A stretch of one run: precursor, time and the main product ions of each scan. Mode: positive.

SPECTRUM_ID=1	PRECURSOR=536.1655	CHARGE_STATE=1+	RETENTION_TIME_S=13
281.0508,100
299.0618,87
415.0370,58
149.0450,51
344.9753,17
223.0643,16
341.0169,13
221.0843,12
359.0259,12
167.0555,9
//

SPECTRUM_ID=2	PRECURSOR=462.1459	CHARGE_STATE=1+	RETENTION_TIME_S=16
445.2074,100
444.3127,11
402.8503,10
376.7231,5
445.8378,4
427.0429,4
345.0124,3
403.8247,3
382.1949,3
420.7416,3
//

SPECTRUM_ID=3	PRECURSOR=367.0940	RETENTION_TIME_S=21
309.0424,100
339.9910,45
349.2166,21
307.1723,13
350.1832,10
324.8687,10
340.9633,8
116.9688,7
294.9785,7
323.0333,7
//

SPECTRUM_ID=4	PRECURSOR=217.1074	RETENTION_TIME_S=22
199.0544,100
154.9900,92
173.0174,83
111.0288,31
173.8914,25
196.9574,22
199.9134,19
130.0931,19
157.9825,18
175.1738,15
//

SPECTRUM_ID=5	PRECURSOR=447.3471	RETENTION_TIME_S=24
431.1199,100
289.0576,55
140.9997,41
428.8631,28
307.1477,26
430.0971,10
432.2546,9
360.9736,9
433.2487,8
420.8472,7
//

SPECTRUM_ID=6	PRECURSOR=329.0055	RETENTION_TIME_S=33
252.9603,100
251.0177,54
174.9686,14
311.2944,14
209.1764,9
269.1948,8
183.0138,6
284.2741,6
312.2906,5
187.1190,5
//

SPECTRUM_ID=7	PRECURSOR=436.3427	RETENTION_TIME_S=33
391.4803,100
377.6594,17
355.2754,12
183.1657,11
418.9430,10
414.7014,10
395.0793,8
418.0965,8
251.1398,8
390.3838,8
//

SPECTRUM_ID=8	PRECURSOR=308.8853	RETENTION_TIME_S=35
291.2233,100
248.9898,16
124.0586,16
175.1934,15
265.9678,13
151.0802,13
265.1420,12
264.2617,9
224.8644,9
223.0052,9
//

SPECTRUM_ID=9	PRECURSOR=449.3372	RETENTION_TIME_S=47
431.0498,100
433.2755,60
309.2292,58
427.0692,43
359.8421,41
281.0563,36
290.3167,34
431.9409,31
365.2824,29
324.1689,28
//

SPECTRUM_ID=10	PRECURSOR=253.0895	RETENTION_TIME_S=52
235.1729,100
211.1177,35
111.1358,28
207.2300,24
178.8586,21
236.0652,20
193.1382,18
166.9921,17
150.9147,17
113.1304,17
//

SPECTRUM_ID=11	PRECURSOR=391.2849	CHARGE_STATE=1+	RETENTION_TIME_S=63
148.9305,100
279.0852,93
113.0408,39
261.0638,20
167.0060,19
373.3297,13
331.1151,3
//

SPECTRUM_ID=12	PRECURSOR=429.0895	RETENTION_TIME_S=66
341.0449,100
318.9852,64
358.9647,28
371.0805,16
208.8871,14
345.1089,11
279.1648,9
384.1372,9
385.8248,8
319.9748,7
//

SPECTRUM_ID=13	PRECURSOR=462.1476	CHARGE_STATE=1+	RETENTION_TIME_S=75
445.1357,100
417.6671,21
444.0334,15
399.0636,8
365.9338,4
418.8456,4
402.9207,3
330.1841,3
420.2304,3
378.0432,3
//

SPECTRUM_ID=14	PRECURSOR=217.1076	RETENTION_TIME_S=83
199.1610,100
173.0911,96
155.1120,49
176.0382,20
130.0313,17
147.1114,14
157.0618,10
114.0902,10
189.1879,10
95.0620,8
//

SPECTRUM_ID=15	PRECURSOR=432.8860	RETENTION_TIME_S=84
320.9567,100
415.3104,80
322.9751,72
319.0764,33
372.9258,28
416.2683,18
210.8292,15
324.0577,14
388.2627,13
256.9164,12
//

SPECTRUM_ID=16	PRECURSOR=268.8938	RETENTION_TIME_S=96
251.1451,100
210.1165,18
123.0522,17
233.2383,13
209.2140,12
224.9339,11
211.9995,10
215.2062,9
227.1694,9
191.1011,8
//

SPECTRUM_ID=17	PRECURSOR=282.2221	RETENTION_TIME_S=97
264.1016,100
220.9764,31
265.0830,27
208.0903,22
219.1744,22
246.2033,18
113.9234,17
146.0216,10
192.0623,9
225.0268,9
//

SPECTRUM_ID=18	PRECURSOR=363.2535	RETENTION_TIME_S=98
344.8227,100
247.0554,36
304.7905,14
99.0632,14
319.0145,13
303.9851,13
148.9984,13
303.0020,10
296.1071,9
317.9739,7
//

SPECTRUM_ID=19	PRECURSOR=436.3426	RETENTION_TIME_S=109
391.2392,100
419.2099,22
324.9770,15
396.0049,12
392.6600,10
418.4125,10
377.0393,10
350.9969,8
427.9835,7
373.0955,7
//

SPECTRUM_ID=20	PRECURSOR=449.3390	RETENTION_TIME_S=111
431.2225,100
433.3285,94
432.0060,59
323.3642,40
388.9276,33
390.9749,24
329.1791,23
385.9446,22
266.2115,22
406.7434,20
//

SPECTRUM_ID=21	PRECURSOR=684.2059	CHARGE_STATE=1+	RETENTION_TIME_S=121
429.1599,100
341.1046,25
355.2014,23
641.1177,11
666.9987,10
665.9296,9
428.3624,9
667.6194,6
599.0103,6
549.2730,6
//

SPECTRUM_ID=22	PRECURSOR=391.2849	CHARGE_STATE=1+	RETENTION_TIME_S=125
148.9359,100
279.0998,97
113.0606,32
167.0136,23
261.1882,17
71.0707,15
373.7094,7
347.0703,6
372.9425,3
364.8450,3
//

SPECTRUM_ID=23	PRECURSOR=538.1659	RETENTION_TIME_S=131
521.1447,100
505.2171,65
282.0470,12
520.0317,10
281.0741,9
475.1251,7
399.2639,5
476.7705,5
300.2605,5
283.1502,4
//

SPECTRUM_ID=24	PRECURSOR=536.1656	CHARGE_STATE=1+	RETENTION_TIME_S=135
281.0512,100
299.0616,90
415.0379,51
149.0451,49
344.9758,24
359.0309,15
341.0154,10
223.0642,10
167.0554,10
128.9537,6
//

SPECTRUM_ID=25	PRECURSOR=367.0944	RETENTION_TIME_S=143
309.1261,100
340.0995,30
349.1768,17
307.1737,6
308.2413,6
284.8858,5
265.1171,5
322.8492,5
233.2402,4
293.2547,4
//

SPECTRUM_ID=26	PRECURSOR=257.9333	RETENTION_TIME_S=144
241.1696,100
217.2021,36
223.1678,33
221.9510,26
125.1067,25
155.1559,23
185.9887,16
239.7263,9
213.9598,4
//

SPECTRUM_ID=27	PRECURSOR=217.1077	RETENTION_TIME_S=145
173.0540,100
199.0633,86
155.0380,65
158.0055,19
133.1707,15
157.1020,11
83.0551,10
143.0330,10
129.9615,5
111.0465,5
//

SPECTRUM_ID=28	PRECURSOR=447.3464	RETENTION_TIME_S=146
431.1913,100
141.0569,60
289.2291,57
307.2568,29
430.3287,19
429.0471,12
149.0604,12
359.0020,10
390.0333,9
99.0738,8
//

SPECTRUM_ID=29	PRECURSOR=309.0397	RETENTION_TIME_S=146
291.2536,100
175.1603,41
221.1988,29
185.2238,28
281.2227,23
233.1803,21
203.1662,19
226.8385,19
83.9868,14
255.2832,14
//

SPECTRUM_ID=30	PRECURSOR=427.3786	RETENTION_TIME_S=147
269.2778,100
315.2845,29
287.3117,24
409.0984,20
128.9340,13
185.1798,12
297.2387,7
410.0730,6
185.8211,5
369.3608,4
//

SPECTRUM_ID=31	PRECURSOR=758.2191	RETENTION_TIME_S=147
503.2925,100
281.0552,57
429.1439,51
497.1914,44
299.0599,31
612.9798,22
714.9927,17
221.0079,17
550.5244,15
727.5739,13
//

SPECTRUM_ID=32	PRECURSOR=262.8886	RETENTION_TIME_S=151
164.9026,100
245.1686,96
181.0885,24
189.1958,22
235.1667,18
217.2575,17
230.1795,16
244.2096,16
137.1814,15
184.1343,12
//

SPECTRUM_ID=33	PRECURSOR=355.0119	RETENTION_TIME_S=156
336.9773,100
295.0106,40
271.1823,23
346.8197,19
268.8966,19
247.1922,15
188.0837,12
265.2451,12
309.0542,10
284.8307,9
//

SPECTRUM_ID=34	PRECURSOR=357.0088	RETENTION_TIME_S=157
339.1084,100
340.0735,46
295.1358,42
348.8347,41
296.9907,25
311.0774,21
314.7304,21
324.1025,19
275.2619,18
257.0712,16
//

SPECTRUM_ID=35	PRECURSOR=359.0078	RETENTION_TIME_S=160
341.2555,100
342.2136,65
315.2097,23
213.9892,18
312.8489,13
351.1223,13
255.1591,11
221.2127,11
284.2960,10
299.1517,10
//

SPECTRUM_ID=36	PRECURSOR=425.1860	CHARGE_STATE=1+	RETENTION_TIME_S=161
160.0426,100
335.1065,42
367.1319,34
217.0652,13
313.0768,11
90.0542,11
321.8187,11
92.8681,10
267.7089,10
158.0005,10
//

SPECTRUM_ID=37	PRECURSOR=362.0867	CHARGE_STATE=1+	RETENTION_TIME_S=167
135.9496,100
299.1206,21
344.2155,19
317.1977,15
345.2056,7
270.2626,6
281.1454,3
316.3048,3
327.1987,3
136.9275,3
//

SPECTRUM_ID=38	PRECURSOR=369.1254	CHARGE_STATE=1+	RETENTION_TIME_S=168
160.0251,100
161.9930,87
161.0234,67
208.0822,25
336.1528,21
337.1631,20
209.0725,18
233.0584,5
114.0041,5
234.0456,5
//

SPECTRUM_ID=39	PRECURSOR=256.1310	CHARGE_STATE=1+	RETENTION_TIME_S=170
174.1490,100
256.1312,22
156.1384,12
//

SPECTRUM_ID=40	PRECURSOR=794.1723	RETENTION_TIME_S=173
429.0539,100
269.0107,66
355.0347,65
354.0263,52
310.0378,27
241.0163,14
277.0035,13
350.0688,13
218.9828,12
235.9861,11
//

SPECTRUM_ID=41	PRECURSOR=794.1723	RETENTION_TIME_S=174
429.0462,100
720.1061,76
350.0941,21
716.1689,20
588.0909,20
544.0895,8
749.4986,8
427.8848,8
718.6265,8
642.2053,6
//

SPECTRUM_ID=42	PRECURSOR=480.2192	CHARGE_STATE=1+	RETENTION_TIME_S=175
435.2574,100
263.1339,99
462.3489,39
471.6533,24
417.2390,23
433.0193,14
373.0973,12
463.3469,12
367.1350,10
399.3018,9
//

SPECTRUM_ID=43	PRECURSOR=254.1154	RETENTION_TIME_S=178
156.0622,100
236.1361,49
196.0105,35
209.0476,17
225.9599,9
208.1797,7
172.1709,5
212.1519,3
222.1395,3
237.1707,2
//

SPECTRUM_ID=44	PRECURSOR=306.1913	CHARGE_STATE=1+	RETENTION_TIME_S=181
174.0387,100
115.0752,15
97.0645,8
125.0594,5
279.8687,5
196.0543,5
183.9664,5
137.0965,4
281.8238,4
104.0409,4
//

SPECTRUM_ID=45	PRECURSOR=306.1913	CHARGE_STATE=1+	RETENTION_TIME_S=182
232.0914,100
288.1729,88
243.1278,68
289.1753,61
261.1477,46
169.1236,32
114.9590,27
215.1547,26
125.0537,23
143.0972,18
//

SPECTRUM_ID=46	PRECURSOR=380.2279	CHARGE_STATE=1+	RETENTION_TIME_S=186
362.2740,100
335.1987,35
363.3712,33
306.3092,30
371.4600,26
317.2248,20
97.0345,16
267.1839,11
148.9600,11
278.2338,11
//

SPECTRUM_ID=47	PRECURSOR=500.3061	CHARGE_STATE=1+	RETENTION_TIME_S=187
482.3778,100
483.4213,73
455.3394,54
437.4710,30
465.3866,19
385.2928,14
426.4118,13
345.3750,12
113.0354,12
123.0542,11
//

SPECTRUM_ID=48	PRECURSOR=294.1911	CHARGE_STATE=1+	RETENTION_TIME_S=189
231.0674,100
276.1494,95
100.9878,43
220.1785,43
123.0046,42
181.1013,32
121.0752,16
98.9590,12
130.9656,9
277.2281,9
//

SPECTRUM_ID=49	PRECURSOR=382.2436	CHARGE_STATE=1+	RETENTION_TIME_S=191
364.2576,100
308.2460,21
337.2199,12
319.2257,11
97.0615,10
365.2818,8
269.1661,7
285.0205,7
130.9809,7
294.2116,7
//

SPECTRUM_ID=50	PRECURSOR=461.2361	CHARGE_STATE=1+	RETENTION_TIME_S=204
255.1289,100
387.3087,94
195.1096,82
417.2199,67
430.2311,62
289.0985,60
137.0346,59
439.1410,48
442.7049,47
322.1342,45
//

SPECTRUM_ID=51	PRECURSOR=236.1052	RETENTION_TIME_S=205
236.1048,100
219.1021,18
178.0628,12
97.0884,7
150.0314,1
177.0551,1
129.9572,1
//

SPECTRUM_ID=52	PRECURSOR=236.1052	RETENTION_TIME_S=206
219.0631,100
218.1079,12
178.0917,3
194.0923,3
220.0656,2
//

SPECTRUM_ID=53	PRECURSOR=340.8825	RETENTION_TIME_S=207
128.9535,100
234.9177,33
340.8814,14
//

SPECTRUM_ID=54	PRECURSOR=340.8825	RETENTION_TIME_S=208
323.1786,100
237.0352,28
267.1031,24
136.9428,18
253.0998,17
182.9383,15
185.2057,15
296.9524,14
201.9985,13
268.2580,13
//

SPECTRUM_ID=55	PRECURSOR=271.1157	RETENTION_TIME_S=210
197.0638,100
122.8987,27
253.2216,22
137.0871,19
225.1441,10
227.0845,9
183.1416,9
177.2266,8
243.2627,7
128.9794,6
//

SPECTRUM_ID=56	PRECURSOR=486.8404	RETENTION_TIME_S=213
469.1416,100
478.1581,45
469.9548,38
443.0001,23
318.1117,20
379.0975,15
427.1507,14
467.7720,13
450.7705,12
464.4391,10
//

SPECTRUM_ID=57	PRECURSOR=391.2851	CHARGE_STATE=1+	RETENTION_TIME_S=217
148.9599,100
279.1068,82
113.0366,24
167.0550,16
261.0202,9
373.2510,3
374.0415,3
243.0101,2
333.7124,2
//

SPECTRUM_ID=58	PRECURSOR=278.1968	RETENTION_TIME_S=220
215.0613,100
261.2390,19
197.0421,18
260.1791,17
202.1506,16
231.2848,15
246.1457,9
236.0664,9
250.3031,8
137.1145,7
//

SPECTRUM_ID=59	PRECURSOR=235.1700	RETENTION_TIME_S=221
219.1175,100
217.2737,93
179.1225,64
175.2227,18
69.0186,10
97.1064,9
166.8606,9
189.9917,9
109.1441,7
128.9059,7
//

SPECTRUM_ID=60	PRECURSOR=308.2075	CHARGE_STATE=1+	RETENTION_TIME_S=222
290.1896,100
263.2689,48
292.0319,41
291.2695,28
245.2004,27
248.2378,19
174.1425,18
276.2017,18
99.0569,16
166.1390,15
//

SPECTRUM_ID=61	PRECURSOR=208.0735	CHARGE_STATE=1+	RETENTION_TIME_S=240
180.1126,100
126.0645,29
190.1244,27
148.0717,8
98.1256,5
139.0909,3
67.0771,3
115.0156,2
//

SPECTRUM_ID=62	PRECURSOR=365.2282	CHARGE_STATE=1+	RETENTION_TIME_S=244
347.3616,100
301.3460,40
302.2008,35
307.3479,32
356.2973,31
348.4018,29
343.6897,25
321.0414,25
305.0739,23
252.2083,15
//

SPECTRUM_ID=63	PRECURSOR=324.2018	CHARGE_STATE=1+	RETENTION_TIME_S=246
140.1434,100
267.1212,65
240.1056,57
130.1667,40
270.8980,37
130.1277,34
100.9310,33
284.0330,31
//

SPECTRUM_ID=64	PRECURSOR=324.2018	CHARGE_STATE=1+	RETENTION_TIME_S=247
240.1685,100
239.1270,76
306.2039,41
279.1891,36
307.2156,36
289.1559,32
193.0876,17
278.1947,17
222.0808,15
237.1266,15
//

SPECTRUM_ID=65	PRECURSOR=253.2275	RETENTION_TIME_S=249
235.1267,100
195.1144,39
211.1882,18
123.0895,14
179.0311,14
217.2344,11
236.1979,11
207.2420,11
151.1239,10
177.0528,8
//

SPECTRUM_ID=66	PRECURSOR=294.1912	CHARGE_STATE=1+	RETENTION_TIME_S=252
231.0561,100
276.1808,89
122.9819,45
101.0080,42
249.1173,37
181.1074,31
220.1801,30
121.0907,14
98.9934,14
131.0102,12
//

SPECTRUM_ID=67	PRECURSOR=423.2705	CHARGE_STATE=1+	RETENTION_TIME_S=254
405.4051,100
365.1863,70
326.2502,53
359.3157,40
342.2339,38
329.3082,31
363.3004,26
333.3567,25
378.2785,22
414.4298,22
//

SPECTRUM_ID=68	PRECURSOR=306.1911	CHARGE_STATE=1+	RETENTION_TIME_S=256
187.1357,100
288.2622,89
261.1491,82
169.1483,63
289.2695,59
215.1521,51
243.1534,50
167.2146,27
158.1331,26
115.0237,23
//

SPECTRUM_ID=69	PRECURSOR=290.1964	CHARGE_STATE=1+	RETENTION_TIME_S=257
273.1571,100
245.1447,61
126.9944,58
272.2828,51
227.1803,49
216.1104,47
255.2726,26
185.0797,21
258.0950,12
113.0458,9
//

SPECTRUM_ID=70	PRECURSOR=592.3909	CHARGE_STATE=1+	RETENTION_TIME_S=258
575.4907,100
583.5338,19
574.4934,19
491.2029,11
327.1946,8
584.4703,8
518.2067,7
532.0306,4
555.1913,4
330.1076,4
//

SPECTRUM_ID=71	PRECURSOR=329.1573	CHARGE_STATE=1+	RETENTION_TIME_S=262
255.1346,100
197.0759,32
136.9946,26
195.1534,22
183.0199,18
181.0533,16
122.9688,13
253.0792,8
269.2076,6
311.2493,6
//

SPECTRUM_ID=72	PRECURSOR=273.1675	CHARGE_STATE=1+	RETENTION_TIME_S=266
256.2065,100
255.1952,93
228.1861,26
227.0930,24
213.1159,21
226.2325,21
138.1234,20
171.0894,19
231.0895,17
145.0311,16
//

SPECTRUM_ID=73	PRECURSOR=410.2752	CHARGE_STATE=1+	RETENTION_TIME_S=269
392.3379,100
329.1423,87
141.0750,45
97.0834,44
123.1090,44
347.3379,36
295.2296,32
98.9115,25
365.1364,24
94.9216,19
//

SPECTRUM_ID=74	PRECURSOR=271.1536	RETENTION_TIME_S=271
239.0176,100
112.9816,56
170.0596,51
197.1094,49
171.0567,33
138.9496,32
253.1823,28
155.0067,17
211.1241,15
181.1064,13
//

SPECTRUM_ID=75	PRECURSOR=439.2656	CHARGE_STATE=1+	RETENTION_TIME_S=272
421.3719,100
210.2094,31
379.2644,28
227.2103,23
196.2032,16
381.3311,14
403.3922,13
213.2247,12
376.2598,12
422.3484,11
//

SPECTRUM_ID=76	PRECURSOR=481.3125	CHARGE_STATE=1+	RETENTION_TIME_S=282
405.3479,100
463.1774,91
387.1877,87
369.3029,75
423.2707,64
157.0587,35
353.3235,25
215.1257,21
463.8488,18
123.0593,17
//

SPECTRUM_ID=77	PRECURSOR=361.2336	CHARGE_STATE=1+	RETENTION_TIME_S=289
287.2032,100
269.1879,73
255.2426,72
329.0639,62
213.2022,60
197.1931,44
137.0504,43
271.2932,40
155.0440,36
343.2311,36
//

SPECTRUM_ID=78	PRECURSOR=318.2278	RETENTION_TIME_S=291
255.1202,100
273.2661,21
137.0266,21
301.2017,18
122.9891,17
97.0411,13
300.2502,10
179.1527,10
154.9924,10
283.1766,8
//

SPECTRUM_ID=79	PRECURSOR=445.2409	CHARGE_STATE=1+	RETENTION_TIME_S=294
371.2256,100
195.1225,57
429.1184,54
253.0730,53
311.2601,45
313.2529,30
385.2395,26
181.0267,25
239.1767,15
255.1148,14
//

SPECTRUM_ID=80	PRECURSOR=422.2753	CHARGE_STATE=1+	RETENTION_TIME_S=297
404.3541,100
325.3329,60
359.2354,40
113.0462,33
123.1051,32
377.3103,25
127.0979,23
171.1134,19
341.2927,19
405.2700,18
//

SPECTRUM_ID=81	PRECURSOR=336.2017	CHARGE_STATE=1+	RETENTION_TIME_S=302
318.2193,100
273.2495,52
319.2909,42
123.0573,21
262.2797,18
97.0844,14
85.0144,13
99.1082,12
220.1840,11
139.1120,10
//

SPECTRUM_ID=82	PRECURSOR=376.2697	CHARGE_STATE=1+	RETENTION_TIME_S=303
359.3724,100
314.1996,79
332.2349,72
123.1308,61
331.3017,47
209.0798,43
256.1529,41
319.3055,34
360.2422,32
272.2685,30
//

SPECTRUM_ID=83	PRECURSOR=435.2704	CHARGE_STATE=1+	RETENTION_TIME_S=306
417.3600,100
322.9539,50
390.3611,46
418.3728,38
389.4152,36
361.3428,32
377.2420,27
269.1429,19
285.1520,19
351.3007,18
//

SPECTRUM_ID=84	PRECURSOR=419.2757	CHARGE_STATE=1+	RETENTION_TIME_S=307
345.2140,100
211.0618,81
327.2372,63
401.1771,58
255.2026,53
271.1210,48
213.1253,48
374.3072,44
356.2838,42
127.1318,36
//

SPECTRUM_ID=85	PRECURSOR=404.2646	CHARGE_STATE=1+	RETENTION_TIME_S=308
304.1909,100
387.2093,42
342.2893,40
360.3599,24
331.2180,24
345.2574,17
347.2386,15
299.1104,14
343.0083,14
287.1684,13
//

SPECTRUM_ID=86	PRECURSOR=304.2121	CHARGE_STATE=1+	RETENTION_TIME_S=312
259.2644,100
287.1940,61
286.2715,32
241.1136,26
269.3140,21
246.2228,14
179.0780,14
272.0880,11
217.1671,10
220.1564,10
//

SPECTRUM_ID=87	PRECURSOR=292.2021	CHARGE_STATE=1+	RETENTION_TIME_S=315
247.1219,100
209.0611,58
274.2474,34
275.2209,24
229.0989,11
112.9441,9
209.9611,7
96.0936,5
159.1056,4
218.2076,4
//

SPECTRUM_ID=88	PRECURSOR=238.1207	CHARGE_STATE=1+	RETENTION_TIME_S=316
156.1384,100
238.1207,46
180.0787,16
98.0963,12
//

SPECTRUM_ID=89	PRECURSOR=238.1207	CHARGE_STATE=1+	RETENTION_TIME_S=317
156.0620,100
180.0085,16
220.1676,13
221.0743,4
//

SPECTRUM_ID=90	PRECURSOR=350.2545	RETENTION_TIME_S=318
292.2042,100
348.7344,32
168.0493,30
102.0547,27
//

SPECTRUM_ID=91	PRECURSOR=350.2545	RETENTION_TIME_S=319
332.2115,100
287.1624,71
292.3194,68
305.2115,34
101.0624,21
97.0712,19
99.1142,17
333.3726,15
271.3032,13
126.9909,12
//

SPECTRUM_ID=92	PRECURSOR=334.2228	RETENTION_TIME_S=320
316.1827,100
97.0648,57
113.0590,54
159.9145,50
300.7116,46
121.0175,38
//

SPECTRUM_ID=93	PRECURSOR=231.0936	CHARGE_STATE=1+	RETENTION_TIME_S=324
175.0614,100
203.0316,75
213.1057,53
123.1062,22
185.1088,22
171.0631,20
214.1287,15
157.0847,12
189.0779,12
159.1630,11
//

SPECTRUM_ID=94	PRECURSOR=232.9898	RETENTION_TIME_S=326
205.0861,100
215.0664,83
170.9638,32
173.1210,18
175.0845,18
187.1582,16
191.1197,15
149.0630,13
177.1022,13
134.9625,13
//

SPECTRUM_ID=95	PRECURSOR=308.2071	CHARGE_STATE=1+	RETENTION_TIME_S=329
291.1094,100
290.2519,81
263.1798,38
100.9881,27
99.0431,15
251.1976,15
245.2691,12
273.0891,12
135.0777,12
233.2042,10
//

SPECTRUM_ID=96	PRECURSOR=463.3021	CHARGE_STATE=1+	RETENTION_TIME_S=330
446.2444,100
305.1981,44
447.3604,30
327.2108,24
255.2133,24
431.2875,23
445.3225,23
405.3785,23
419.3751,22
271.1866,21
//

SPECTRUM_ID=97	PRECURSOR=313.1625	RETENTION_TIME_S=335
197.0320,100
239.1456,94
295.2574,60
137.0341,55
123.0767,17
179.1313,17
253.1590,15
267.1906,14
224.9993,12
255.1526,12
//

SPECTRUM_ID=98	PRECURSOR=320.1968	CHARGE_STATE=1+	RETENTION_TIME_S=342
302.1508,100
99.0704,83
303.1364,55
157.0457,47
237.0880,47
124.9636,45
163.0203,39
138.9750,37
115.0648,34
246.0449,30
//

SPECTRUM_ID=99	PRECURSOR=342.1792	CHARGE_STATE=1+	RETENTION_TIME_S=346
297.2896,100
324.2307,78
325.2673,71
279.2656,61
266.2539,23
310.2555,22
241.2691,19
123.1379,19
285.1503,18
198.1198,17
//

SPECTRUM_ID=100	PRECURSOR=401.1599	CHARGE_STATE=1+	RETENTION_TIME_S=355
265.1155,100
383.1881,86
356.2419,10
118.9623,8
128.9402,3
211.0500,2
327.2637,2
313.2922,2
//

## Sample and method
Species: Homo sapiens
Mass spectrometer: LTQ Orbitrap Velos
Study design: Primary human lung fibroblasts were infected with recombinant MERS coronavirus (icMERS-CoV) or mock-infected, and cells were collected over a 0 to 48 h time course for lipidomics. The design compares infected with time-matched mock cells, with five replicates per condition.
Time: 24 h
Treatment: mock infection (no virus)
Method: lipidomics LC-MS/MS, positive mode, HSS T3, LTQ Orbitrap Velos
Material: primary lung fibroblasts
Study: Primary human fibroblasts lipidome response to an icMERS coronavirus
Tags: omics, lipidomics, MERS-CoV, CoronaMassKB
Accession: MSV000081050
